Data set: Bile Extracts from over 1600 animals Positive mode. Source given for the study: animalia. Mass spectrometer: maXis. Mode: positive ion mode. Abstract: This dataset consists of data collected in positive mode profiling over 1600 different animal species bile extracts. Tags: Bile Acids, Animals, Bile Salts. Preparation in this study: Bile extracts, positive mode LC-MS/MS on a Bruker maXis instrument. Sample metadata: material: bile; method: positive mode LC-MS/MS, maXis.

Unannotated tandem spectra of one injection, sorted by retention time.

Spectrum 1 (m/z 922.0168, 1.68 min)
[
(115.025 4)
(240.747 4)
(528.834 4)
(789.964 5)
(922.015 100)
]

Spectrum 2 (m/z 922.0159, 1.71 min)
[
(204.033 5)
(283.111 5)
(584.897 4)
(588.859 7)
(644.022 7)
(648.982 4)
(677.997 6)
(790.003 6)
(922.011 100)
]

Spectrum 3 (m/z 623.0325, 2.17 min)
[
(289.946 8)
(290.928 6)
(331.957 12)
(333.946 5)
(351.960 12)
(353.952 6)
(373.961 5)
(393.971 26)
(413.978 18)
(415.975 14)
(455.988 27)
(457.984 8)
(475.993 24)
(477.991 43)
(540.006 100)
(541.010 13)
(558.017 33)
(623.034 94)
]

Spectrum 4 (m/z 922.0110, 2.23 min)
[
(208.099 4)
(222.157 5)
(234.153 5)
(416.980 4)
(481.121 4)
(789.974 5)
(922.016 100)
]

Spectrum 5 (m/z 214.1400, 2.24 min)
[
(98.099 3)
(104.987 4)
(105.035 83)
(106.009 4)
(106.044 5)
(111.048 6)
(112.113 31)
(120.988 4)
(121.028 100)
(122.035 8)
(129.142 4)
(136.081 6)
(155.086 3)
(162.092 42)
(163.102 3)
(178.084 11)
]

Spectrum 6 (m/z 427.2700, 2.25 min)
[
(105.034 10)
(121.027 15)
(162.092 94)
(163.094 7)
(178.087 100)
(179.089 10)
(233.165 41)
(234.168 7)
(249.158 30)
(250.161 5)
(427.267 4)
]

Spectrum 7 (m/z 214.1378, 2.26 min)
[
(105.006 4)
(105.033 30)
(106.040 7)
(112.114 32)
(113.119 5)
(121.029 100)
(122.018 6)
(129.137 10)
(134.062 6)
(162.092 70)
(163.098 11)
(178.053 4)
(178.088 18)
(187.129 4)
]

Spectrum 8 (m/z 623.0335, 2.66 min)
[
(289.941 7)
(331.954 12)
(333.951 5)
(351.961 9)
(353.953 5)
(393.972 22)
(395.969 5)
(413.976 14)
(415.972 11)
(455.989 21)
(457.990 7)
(475.991 22)
(477.989 39)
(478.985 6)
(540.006 100)
(541.008 11)
(558.019 35)
(623.031 84)
]

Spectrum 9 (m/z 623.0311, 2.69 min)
[
(125.991 5)
(245.933 5)
(289.944 7)
(290.925 5)
(331.953 14)
(351.958 9)
(353.952 6)
(393.972 31)
(413.977 14)
(415.972 16)
(455.987 24)
(457.975 7)
(475.993 22)
(477.989 40)
(540.006 100)
(541.007 12)
(558.015 34)
(623.032 94)
]

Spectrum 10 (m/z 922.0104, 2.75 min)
[
(161.098 5)
(242.120 5)
(269.054 8)
(273.129 6)
(301.079 14)
(305.203 5)
(548.284 5)
(643.959 5)
(686.219 6)
(692.203 5)
(731.842 5)
(922.013 100)
]

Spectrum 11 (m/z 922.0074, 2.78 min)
[
(288.114 5)
(301.070 15)
(302.002 5)
(409.170 6)
(496.125 5)
(502.651 5)
(511.233 5)
(789.962 6)
(922.020 100)
]

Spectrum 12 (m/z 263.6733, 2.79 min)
[
(105.071 35)
(112.071 8)
(112.114 50)
(120.085 9)
(121.030 100)
(122.037 8)
(129.139 12)
(140.076 26)
(155.031 6)
(157.096 17)
(160.081 7)
(176.115 13)
(178.085 43)
(190.113 6)
(195.091 6)
(204.097 27)
(211.147 9)
(249.161 21)
]
